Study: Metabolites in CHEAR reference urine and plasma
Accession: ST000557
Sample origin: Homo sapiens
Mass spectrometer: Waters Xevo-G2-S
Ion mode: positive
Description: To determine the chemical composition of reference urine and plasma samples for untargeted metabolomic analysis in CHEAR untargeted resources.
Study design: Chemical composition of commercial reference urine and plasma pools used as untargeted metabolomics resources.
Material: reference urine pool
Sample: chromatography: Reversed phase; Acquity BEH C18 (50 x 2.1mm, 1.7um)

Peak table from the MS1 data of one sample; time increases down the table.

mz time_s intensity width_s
157.083 258 2.2e2 19
151.033 258 2.0e2 12
149.961 258 2.0e2 9
253.072 259 3.5e2 22
118.081 259 2.8e2 7
274.067 259 2.6e2 13
181.991 259 1.2e2 6
179.012 260 4.4e2 5
288.919 260 3.8e2 9
296.035 260 2.9e2 11
257.926 260 2.6e2 16
238.941 260 2.3e2 18
187.958 261 4.3e2 12
238.924 261 4.1e2 5
174.956 261 3.7e2 12
186.015 261 2.6e2 8
557.305 261 1.9e2 11
288.912 262 3.3e2 20
111.536 262 2.6e2 18
312.869 262 2.5e2 7
81.523 262 2.3e2 10
453.810 262 1.9e2 10
255.935 262 1.7e2 9
494.805 263 2.1e2 17
154.992 263 1.9e2 14
159.970 264 3.4e2 9
305.888 264 3.2e2 7
337.105 264 2.6e2 18
278.890 264 2.2e2 10
287.892 265 4.3e2 10
218.969 265 2.7e2 10
306.883 266 4.6e2 14
205.971 266 4.1e2 9
253.075 266 4.0e2 14
452.851 266 1.3e2 8
114.067 267 3.0e2 10
331.876 267 2.6e2 7
266.939 268 3.9e2 20
156.961 268 3.1e2 6
592.359 268 2.7e2 4
208.101 268 2.3e2 15
282.909 268 2.0e2 7
177.958 269 4.1e2 6
312.864 270 3.1e2 5
171.141 270 2.9e2 7
402.862 270 1.8e2 6
395.129 271 4.2e2 6
274.062 271 4.2e2 8
174.957 271 4.2e2 8
200.985 271 3.5e2 18
172.948 271 2.8e2 12
290.043 271 2.3e2 17
140.998 272 4.0e2 23
284.903 272 3.6e2 10
355.840 272 3.0e2 8
122.550 272 2.6e2 8
99.514 272 2.4e2 7
209.955 272 1.9e2 10
234.946 273 2.3e2 8
439.797 273 1.7e2 7
172.960 274 3.8e2 14
238.933 274 3.6e2 10
290.012 274 3.3e2 9
749.560 274 3.2e2 5
287.878 274 3.1e2 7
154.984 274 2.1e2 7
143.958 274 1.8e2 11
156.966 275 4.7e2 9
229.153 275 4.1e2 19
331.887 275 2.9e2 6
400.874 275 1.5e2 10
229.137 276 5.0e2 4
122.545 276 4.5e2 10
266.934 276 4.4e2 9
312.877 276 1.4e2 6
258.878 277 3.5e2 9
201.985 277 2.6e2 6
142.991 277 1.9e2 20
135.996 278 5.0e2 19
238.918 278 2.8e2 9
99.510 278 2.2e2 23
296.034 278 2.0e2 5
224.126 279 3.7e2 12
308.889 279 2.8e2 14
259.892 279 2.3e2 5
451.816 279 1.6e2 4
253.085 279 1.3e2 4
90.526 281 3.3e2 9
355.849 281 3.0e2 9
312.011 281 2.7e2 13
160.964 281 2.4e2 21
122.553 281 2.3e2 9
140.960 281 2.2e2 27
183.989 282 4.4e2 8
208.103 282 2.5e2 11
184.959 282 2.4e2 7
476.304 282 2.3e2 17
143.982 282 2.0e2 10
494.824 282 2.0e2 16
284.925 282 1.7e2 7
130.006 282 1.5e2 6
872.564 283 3.0e2 6
143.976 283 2.3e2 15
142.983 283 1.9e2 11
238.926 284 3.4e2 13
199.992 284 3.2e2 9
224.131 284 3.0e2 6
284.896 284 2.6e2 9
180.984 284 2.0e2 10
390.837 284 1.7e2 9
402.867 284 1.7e2 11
556.311 285 4.9e2 5
135.986 285 3.7e2 5
167.002 286 4.8e2 10
144.991 286 3.7e2 4
159.970 286 3.6e2 16
171.991 286 3.2e2 35
264.933 286 3.1e2 15
477.765 286 2.6e2 8
96.958 286 1.9e2 6
328.235 286 1.5e2 14
122.549 287 4.7e2 10
174.960 287 3.0e2 16
195.118 287 1.7e2 11
316.912 287 1.7e2 8
111.529 288 2.5e2 7
151.035 288 2.1e2 6
219.996 289 4.7e2 6
172.981 289 4.7e2 13
284.902 289 4.2e2 12
520.327 289 1.7e2 7
557.288 290 4.0e2 6
312.867 290 2.9e2 18
201.979 290 2.4e2 7
1004.631 291 3.5e2 6
184.958 291 3.3e2 9
288.907 291 3.1e2 9
179.021 291 2.6e2 13
225.912 291 2.6e2 5
172.967 291 2.6e2 12
190.976 291 2.4e2 10
142.982 291 2.3e2 10
157.997 292 4.4e2 12
96.962 292 3.8e2 25
138.996 292 3.5e2 12
179.014 292 3.5e2 21
304.897 292 3.3e2 14
432.285 292 2.9e2 23
370.830 292 2.5e2 10
224.135 293 3.0e2 12
176.954 293 2.9e2 13
149.059 293 2.4e2 6
208.097 293 2.1e2 6
254.067 293 1.9e2 7
312.004 294 3.5e2 10
238.933 294 3.4e2 7
104.104 294 3.1e2 10
186.008 294 2.2e2 14
277.896 294 2.0e2 13
205.021 294 1.9e2 9
154.989 295 3.0e2 11
416.288 295 2.6e2 8
286.911 295 2.5e2 14
172.988 295 2.0e2 5
180.986 295 1.5e2 8
149.948 296 3.3e2 17
312.858 296 2.9e2 9
258.900 296 1.8e2 6
320.891 296 1.7e2 21
131.527 297 2.6e2 7
258.872 297 2.2e2 13
388.259 298 3.9e2 24
135.986 298 3.7e2 8
557.307 298 2.7e2 8
142.992 298 1.9e2 14
152.060 299 4.7e2 6
224.122 299 3.9e2 6
290.036 299 3.6e2 14
130.007 299 1.9e2 9
181.986 300 3.9e2 14
111.522 301 4.4e2 6
291.028 301 1.8e2 8
402.852 301 1.7e2 8
266.934 302 4.2e2 16
331.880 302 3.3e2 19
171.141 302 3.2e2 8
181.992 302 3.1e2 17
337.102 302 3.0e2 18
360.187 302 1.7e2 9
194.115 303 4.3e2 9
110.023 303 3.8e2 7
144.980 303 3.6e2 13
290.018 303 3.1e2 5
146.983 303 1.7e2 12
286.902 304 4.1e2 6
96.959 304 3.7e2 11
143.980 305 4.4e2 3
253.072 305 4.2e2 13
425.290 305 2.5e2 8
284.917 306 4.2e2 6
171.993 306 3.6e2 19
255.944 306 3.3e2 12
286.923 306 3.0e2 12
186.990 306 2.9e2 10
320.891 306 2.9e2 7
200.980 306 2.4e2 8
273.911 307 3.8e2 4
238.926 307 2.9e2 14
140.962 307 2.6e2 16
259.886 307 1.9e2 8
156.963 308 5.1e2 14
280.096 308 3.7e2 20
132.527 308 3.3e2 8
224.128 309 4.2e2 8
288.929 309 3.9e2 18
288.912 309 3.6e2 13
184.964 309 2.3e2 9
267.945 309 2.1e2 10
177.960 310 4.0e2 4
404.809 310 1.7e2 11
135.988 311 4.4e2 10
194.124 311 4.4e2 10
201.985 311 3.8e2 18
187.952 311 2.7e2 11
330.229 312 3.2e2 6
176.954 312 3.0e2 15
159.956 312 2.7e2 10
274.065 313 3.8e2 12
200.983 313 3.7e2 12
226.082 313 3.1e2 7
201.973 313 2.6e2 10
237.043 314 4.2e2 26
96.960 314 3.7e2 9
556.298 314 2.4e2 6
102.532 314 2.4e2 14
259.878 314 2.4e2 5
99.510 314 2.4e2 14
412.276 314 1.5e2 10
261.131 315 4.3e2 14
337.099 315 4.0e2 6
199.984 315 2.9e2 6
360.182 315 2.1e2 6
307.885 315 1.7e2 14
277.896 315 1.4e2 6
172.976 316 4.7e2 16
104.107 316 4.3e2 30
416.294 316 3.0e2 8
305.888 316 2.8e2 16
304.882 316 2.8e2 13
288.906 318 4.1e2 7
225.910 318 3.7e2 21
403.826 318 3.3e2 9
388.251 318 3.1e2 16
284.885 318 2.9e2 11
90.523 318 2.4e2 8
432.270 318 2.4e2 7
256.906 318 1.7e2 7
264.944 318 1.6e2 7
181.983 319 3.7e2 10
234.947 319 3.7e2 8
238.917 319 2.6e2 8
344.233 319 1.8e2 9
99.513 320 4.9e2 24
308.882 320 4.8e2 12
109.524 320 4.0e2 13
282.903 320 3.6e2 10
264.930 320 3.2e2 8
172.981 320 3.2e2 8
272.902 320 1.7e2 8
186.023 321 4.3e2 6
144.997 321 2.9e2 6
322.905 322 3.5e2 17
143.961 322 3.3e2 5
451.819 322 3.0e2 9
372.256 322 2.6e2 11
260.924 322 2.2e2 9
390.825 322 1.7e2 8
172.971 323 4.0e2 6
81.519 323 2.6e2 17
171.142 324 4.4e2 11
425.295 324 3.9e2 13
306.877 324 3.9e2 11
304.894 324 3.8e2 8
224.129 324 3.8e2 16
225.914 324 3.7e2 11
370.834 324 3.1e2 9
355.854 324 2.8e2 8
331.893 325 3.8e2 16
337.097 325 3.2e2 7
199.981 325 3.0e2 20
135.984 325 2.7e2 6
257.931 325 2.6e2 10
328.231 325 2.6e2 21
203.995 326 4.1e2 6
141.001 326 3.9e2 14
288.898 326 2.9e2 8
388.257 326 2.8e2 6
140.963 326 2.5e2 14
149.962 326 2.3e2 4
266.953 326 2.1e2 11
285.911 326 2.1e2 20
170.094 326 2.0e2 19
179.014 327 4.8e2 20
172.961 327 4.7e2 16
142.988 327 3.5e2 9
130.004 327 2.1e2 18
303.905 328 2.8e2 6
109.520 329 4.7e2 18
445.284 329 4.3e2 10
132.526 329 4.0e2 18
296.032 329 3.5e2 7
168.012 329 3.3e2 9
344.222 329 2.5e2 11
244.920 329 1.9e2 9
199.988 330 5.0e2 13
219.981 330 4.5e2 9
279.107 330 4.4e2 9
187.956 330 4.4e2 11
280.093 330 3.1e2 12
146.980 330 3.0e2 9
557.299 330 2.5e2 8
389.849 330 2.3e2 5
308.875 330 2.2e2 9
209.964 330 1.6e2 10
118.090 331 4.6e2 9
184.959 331 4.3e2 22
305.883 331 3.5e2 11
354.098 331 3.5e2 18
98.985 331 3.2e2 19
184.108 331 2.8e2 6
448.361 331 2.7e2 10
388.222 331 2.2e2 7
355.840 331 2.0e2 8
403.804 331 1.7e2 11
172.985 332 3.8e2 11
259.886 332 3.1e2 6
174.962 333 4.7e2 9
238.943 333 3.8e2 21
293.853 333 3.5e2 5
296.863 333 3.2e2 14
218.980 333 2.5e2 9
219.994 334 4.9e2 6
308.890 334 4.2e2 14
102.536 334 3.5e2 7
172.952 335 5.1e2 11
171.994 335 3.4e2 19
392.835 335 2.2e2 8
178.121 335 2.1e2 9
287.895 336 3.8e2 7
388.260 336 2.8e2 7
90.526 336 2.5e2 9
261.136 336 1.8e2 12
425.288 337 2.7e2 17
184.113 337 2.7e2 9
316.915 338 4.4e2 30
138.982 338 4.4e2 16
266.927 338 3.8e2 12
195.119 338 1.8e2 10
179.017 339 5.1e2 19
557.270 339 3.5e2 9
187.963 339 3.2e2 27
180.951 339 2.0e2 12
484.335 339 2.0e2 10
108.067 339 1.8e2 14
200.981 340 4.2e2 14
154.991 340 3.8e2 46
303.903 340 3.1e2 10
228.184 340 2.1e2 5
149.963 340 2.0e2 5
260.888 340 1.5e2 9
190.976 341 3.8e2 9
370.826 341 3.2e2 17
432.286 341 2.9e2 9
272.900 341 2.2e2 6
360.186 341 1.9e2 11
451.799 341 1.8e2 11
288.930 342 3.7e2 12
253.074 342 3.6e2 16
146.976 342 2.6e2 10
109.524 342 2.5e2 9
90.506 342 1.7e2 16
149.952 343 4.9e2 14
556.308 343 3.4e2 16
285.910 343 3.3e2 5
238.928 343 2.6e2 5
296.027 343 1.8e2 8
448.363 344 3.8e2 11
296.873 344 3.3e2 5
284.927 344 2.8e2 6
305.884 344 2.8e2 10
256.916 344 2.7e2 7
143.984 345 4.9e2 25
181.991 345 4.7e2 21
304.887 345 4.4e2 24
370.835 345 4.3e2 10
151.037 345 3.8e2 14
556.249 345 3.4e2 4
337.102 345 3.4e2 10
398.289 345 2.2e2 6
187.979 345 2.0e2 9
